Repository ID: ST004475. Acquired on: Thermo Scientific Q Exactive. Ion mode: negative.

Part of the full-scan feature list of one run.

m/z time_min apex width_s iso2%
162.906 1.45 5.9e4 14 -
125.097 1.45 5.6e4 8 -
177.860 1.45 5.4e4 7 -
545.068 1.45 4.9e4 4 -
319.056 1.45 4.8e4 7 -
241.012 1.45 4.2e4 11 -
170.829 1.45 4.0e4 6 -
225.026 1.46 3.1e5 12 -
155.911 1.46 3.0e5 5 61
449.041 1.46 1.3e5 10 -
138.890 1.46 1.2e5 7 -
227.023 1.46 9.4e4 12 -
276.978 1.46 4.9e4 8 -
319.140 1.46 3.4e4 3 -
130.996 1.47 2.4e5 13 -
168.832 1.47 2.4e5 12 -
197.898 1.47 2.3e5 9 -
195.900 1.47 1.9e5 7 -
199.896 1.47 1.1e5 7 -
176.981 1.47 1.1e5 18 -
173.004 1.47 7.1e4 15 -
330.919 1.47 4.9e4 11 -
197.720 1.48 2.3e5 8 -
195.724 1.48 1.9e5 8 -
194.956 1.48 1.1e5 19 -
161.045 1.48 1.0e5 21 -
194.906 1.48 4.9e4 14 -
155.035 1.48 3.5e4 14 -
128.999 1.49 3.2e5 16 -
198.954 1.49 2.1e5 18 -
152.884 1.49 9.0e4 18 -
152.937 1.49 6.5e4 13 -
132.946 1.49 6.0e4 18 -
132.993 1.49 4.0e4 6 -
252.942 1.50 1.2e5 16 -
139.023 1.50 8.5e4 21 -
186.958 1.50 3.3e4 6 -
162.031 1.50 3.0e4 3 -
297.047 1.50 2.9e4 3 -
130.957 1.51 1.1e5 16 -
136.893 1.51 1.0e5 7 -
239.033 1.51 4.5e4 11 -
162.982 1.51 3.0e4 5 -
170.911 1.52 7.1e4 19 -
130.944 1.52 5.9e4 17 -
133.051 1.52 4.1e4 11 -
86.997 1.52 3.9e4 5 -
102.056 1.52 3.3e4 22 -
840.531 1.52 3.1e4 5 -
246.913 1.52 2.8e4 3 -
146.867 1.53 1.3e5 19 -
816.531 1.53 1.2e5 14 -
132.886 1.53 5.2e4 16 -
197.958 1.53 5.0e4 17 -
125.025 1.53 3.0e4 21 -
117.976 1.54 3.8e4 16 -
792.531 1.56 4.9e4 14 -
844.563 1.56 3.9e4 9 -
100.934 1.56 2.9e4 7 -
154.881 1.57 4.0e4 12 -
157.872 1.57 3.6e4 3 -
88.015 1.57 3.3e4 18 -
140.036 1.57 3.1e4 16 -
169.017 1.58 7.6e4 22 -
407.171 1.58 3.7e4 10 -
213.186 1.58 3.5e4 7 -
170.082 1.58 2.9e4 21 -
122.061 1.59 3.6e4 13 -
129.871 1.59 3.4e4 16 -
144.870 1.60 1.4e5 19 -
128.892 1.60 1.3e5 18 -
148.864 1.60 4.7e4 16 -
159.030 1.60 3.6e4 11 -
129.031 1.60 2.8e4 12 -
130.889 1.61 1.4e5 16 -
86.025 1.62 5.4e4 23 -
123.045 1.62 2.9e4 20 -
184.927 1.63 4.3e4 10 -
140.964 1.65 2.1e5 6 -
155.046 1.65 2.8e4 12 -
156.912 1.66 2.9e4 13 -
158.871 1.67 4.0e4 13 -
141.071 1.68 2.1e5 12 -
82.030 1.68 7.6e4 50 -
197.898 1.68 7.5e4 7 -
197.720 1.68 6.7e4 15 -
195.900 1.68 6.0e4 7 -
195.724 1.68 5.3e4 15 -
160.908 1.68 4.5e4 6 -
160.777 1.68 4.1e4 14 -
121.073 1.68 3.9e4 5 -
162.906 1.68 3.9e4 6 -
93.021 1.68 3.3e4 20 -
129.006 1.70 7.3e4 30 -
197.898 1.78 5.1e4 7 -
269.838 1.80 3.4e4 12 -
207.994 1.80 2.9e4 14 -
258.819 1.82 3.7e4 11 -
271.835 1.82 3.6e4 13 -
459.327 1.83 8.8e4 12 -
221.842 1.84 7.3e4 10 -
253.827 1.84 4.0e4 11 -
256.822 1.84 3.9e4 13 -
299.829 1.84 3.5e4 14 -
162.773 1.84 3.2e4 14 -
261.813 1.84 2.9e4 13 -
200.932 1.84 2.8e4 9 -
259.816 1.85 2.3e5 11 -
219.845 1.85 1.1e5 9 -
301.826 1.85 3.5e4 14 -
87.973 1.86 8.2e4 11 -
89.970 1.86 5.7e4 12 -
181.135 1.86 5.4e4 15 -
519.348 1.86 4.2e4 10 -
208.991 1.86 4.0e4 15 -
125.947 1.86 3.1e4 10 -
298.156 1.86 2.8e4 9 -
263.852 1.86 2.8e4 9 -
195.976 1.88 1.6e5 9 -
193.979 1.88 1.2e5 9 -
215.051 1.88 9.0e4 13 -
197.973 1.88 7.1e4 11 -
116.004 1.88 4.8e4 10 -
460.330 1.88 3.0e4 14 -
142.973 1.89 1.9e5 10 -
140.976 1.89 1.9e5 10 -
106.041 1.89 1.1e5 18 -
218.031 1.89 6.4e4 10 -
219.027 1.89 5.3e4 8 -
206.942 1.89 4.2e4 21 -
204.942 1.89 4.0e4 30 -
118.001 1.89 3.5e4 12 -
217.035 1.89 3.2e4 8 -
186.104 1.90 2.9e5 18 -
158.072 1.90 3.8e4 15 -
123.949 1.90 3.2e4 9 -
208.986 1.91 2.4e5 5 -
301.217 1.91 1.2e5 4 -
210.983 1.91 6.8e4 7 -
96.962 1.91 3.2e4 11 -
299.202 1.92 3.0e5 3 -
281.249 1.92 3.0e5 2 -
199.170 1.92 2.9e5 4 -
365.247 1.92 2.6e5 3 -
123.057 1.92 2.5e5 3 -
105.017 1.92 2.4e5 4 -
297.153 1.92 2.4e5 9 -
126.905 1.92 2.4e5 22 -
241.073 1.92 2.3e5 3 -
139.998 1.92 2.1e5 3 -
113.061 1.92 1.9e5 6 -
430.390 1.92 1.8e5 3 -
355.153 1.92 1.7e5 2 -
399.179 1.92 1.6e5 2 -
129.020 1.92 1.6e5 4 -
269.140 1.92 1.5e5 2 -
353.138 1.92 1.4e5 2 -
309.171 1.92 1.4e5 2 -
227.202 1.92 1.3e5 4 -
104.021 1.92 1.2e5 3 -
278.995 1.92 1.2e5 2 -
411.179 1.92 1.1e5 2 -
299.259 1.92 1.1e5 2 -
94.965 1.92 9.2e4 5 -
299.150 1.92 9.1e4 4 -
137.072 1.92 9.1e4 2 -
295.264 1.92 8.9e4 2 -
473.216 1.92 8.7e4 2 -
375.203 1.92 8.5e4 3 -
241.218 1.92 8.1e4 3 -
415.174 1.92 7.9e4 2 -
196.011 1.92 7.7e4 2 -
279.233 1.92 7.6e4 4 -
188.035 1.92 7.5e4 4 -
165.038 1.92 6.9e4 4 -
236.096 1.92 6.8e4 4 -
367.244 1.92 6.5e4 4 -
315.254 1.92 6.5e4 2 -
269.249 1.92 6.4e4 3 -
361.187 1.92 6.4e4 3 -
864.576 1.92 6.0e4 4 -
253.217 1.92 5.9e4 4 -
225.008 1.92 5.7e4 2 -
363.203 1.92 4.6e4 4 -
185.155 1.92 4.5e4 39 -
191.020 1.92 4.3e4 5 -
261.134 1.92 4.0e4 5 -
213.186 1.92 3.7e4 20 -
139.077 1.92 3.6e4 24 -
259.119 1.93 3.2e5 2 -
95.025 1.93 3.2e5 2 -
582.378 1.93 3.0e5 3 -
840.575 1.93 2.6e5 4 -
273.135 1.93 2.6e5 2 -
269.212 1.93 2.5e5 2 -
213.150 1.93 2.4e5 2 -
558.333 1.93 2.3e5 4 31
816.531 1.93 2.3e5 4 30
205.035 1.93 2.0e5 2 -
333.092 1.93 2.0e5 2 -
